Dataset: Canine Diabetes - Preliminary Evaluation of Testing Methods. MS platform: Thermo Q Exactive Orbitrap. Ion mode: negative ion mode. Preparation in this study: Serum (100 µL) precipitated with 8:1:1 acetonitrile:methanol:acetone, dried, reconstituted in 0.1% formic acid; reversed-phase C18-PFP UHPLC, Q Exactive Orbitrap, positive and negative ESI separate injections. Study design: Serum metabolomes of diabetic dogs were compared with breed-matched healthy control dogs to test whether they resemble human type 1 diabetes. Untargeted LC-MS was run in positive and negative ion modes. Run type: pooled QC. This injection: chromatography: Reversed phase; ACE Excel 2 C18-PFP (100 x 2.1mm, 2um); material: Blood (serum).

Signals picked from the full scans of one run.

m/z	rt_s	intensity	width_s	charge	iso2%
326.9034	4	3.3e5	1	-	-
178.9777	4	2.9e5	1	-	-
187.9288	4	8.5e5	1	1	19
143.9390	4	5.1e5	1	-	-
125.0357	4	3.6e5	1	-	-
107.0250	4	3.6e5	1	-	-
111.0200	4	3.1e5	1	-	-
88.0037	4	1.5e6	3	-	-
83.0247	4	1.5e6	2	-	-
130.0146	4	4.7e5	5	-	-
103.0034	4	3.4e5	9	-	-
84.0087	4	2.8e5	1	-	-
162.8391	7	5.7e5	12	-	-
160.8420	8	6.0e5	13	-	-
72.9925	9	5.3e5	29	-	-
92.0250	9	4.4e5	7	-	-
100.0037	9	1.2e6	29	-	-
110.9699	22	1.3e6	30	-	-
220.9394	22	1.2e6	33	-	-
88.9876	28	4.4e7	33	1	-
116.9829	28	4.4e6	32	-	-
118.9986	28	6.0e5	33	-	-
200.9652	30	2.5e6	30	-	-
156.9753	30	7.1e5	31	1	-
96.9693	31	3.8e5	34	-	-
90.9920	31	3.8e5	33	-	-
298.9167	32	3.0e5	6	-	-
197.8079	33	1.3e6	2	1	44
195.8109	33	9.4e5	2	-	-
160.8421	33	8.5e5	3	1	91
228.9599	33	6.1e5	4	1	-
148.9671	33	4.7e5	2	-	-
168.9490	33	3.0e5	2	-	-
178.9777	33	7.6e6	2	1	2
202.9414	33	6.4e6	2	1	2
206.9725	33	2.6e6	2	1	2
176.9621	33	2.2e6	2	1	-
150.9828	33	1.6e6	2	1	1
204.9568	33	5.9e5	2	1	-
256.9551	33	5.4e5	3	1	4
230.9362	33	3.7e5	2	1	2
314.9187	33	3.1e5	2	1	-
238.9569	33	2.7e5	2	-	-
207.8366	34	3.7e5	2	-	-
205.8396	34	3.7e5	3	-	-
170.8333	35	9.8e5	3	1	73
168.8363	35	6.8e5	3	-	-
174.9560	35	6.0e6	3	1	1
272.8987	35	1.9e6	3	1	-
158.9785	35	9.3e5	3	1	14
146.9612	35	9.0e5	3	1	-
180.9735	35	8.9e5	4	1	-
172.9404	35	6.8e5	3	-	-
404.8682	35	5.0e5	3	1	-
164.9272	35	4.8e5	3	-	-
316.8885	35	4.3e5	3	-	-
306.9255	36	2.1e6	3	1	-
218.9458	36	1.4e6	3	1	-
262.9356	36	1.0e6	3	1	-
152.9785	36	7.0e5	3	-	-
304.9140	36	5.8e5	2	1	-
156.9629	36	3.7e5	3	1	17
242.9432	36	3.7e5	4	1	-
290.9481	36	3.2e5	3	1	-
271.8994	36	2.9e5	3	-	-
402.8557	36	2.8e5	2	-	-
302.8983	36	2.7e5	2	-	-
360.8785	36	2.7e5	3	1	-
136.8629	36	5.4e5	3	-	-
150.9629	36	3.1e5	3	-	-
216.9299	36	2.9e5	3	-	-
178.9578	36	2.8e5	3	-	-
134.8655	36	1.5e6	3	-	-
132.8679	36	1.5e6	3	-	-
188.9128	36	5.3e5	4	1	-
232.9027	36	4.9e5	4	-	-
322.8978	36	3.1e5	33	-	-
161.0931	37	6.8e5	1	1	-
226.9697	37	4.7e5	1	-	-
296.9688	38	6.5e5	2	1	-
212.9868	38	4.1e5	2	-	-
162.9836	38	4.5e5	5	-	-
302.9771	38	4.3e5	4	-	-
398.9809	38	3.4e5	4	1	-
258.9869	38	3.3e5	4	-	-
208.9892	38	2.6e5	4	-	-
214.9973	38	9.1e5	4	1	-
282.9849	38	4.2e5	3	-	-
230.9711	38	2.7e5	3	-	-
267.0110	38	1.8e6	4	1	-
266.0102	38	4.9e5	4	-	-
232.9867	39	9.3e5	3	1	-
352.9880	39	2.9e5	3	1	39
217.0129	39	5.5e6	3	1	-
164.9992	39	2.5e6	3	1	2
285.0004	39	1.4e6	2	1	-
337.0142	39	1.3e6	2	1	-
389.0287	39	1.1e6	2	1	3
457.0159	39	4.6e5	2	1	-
388.0283	39	3.4e5	2	-	-
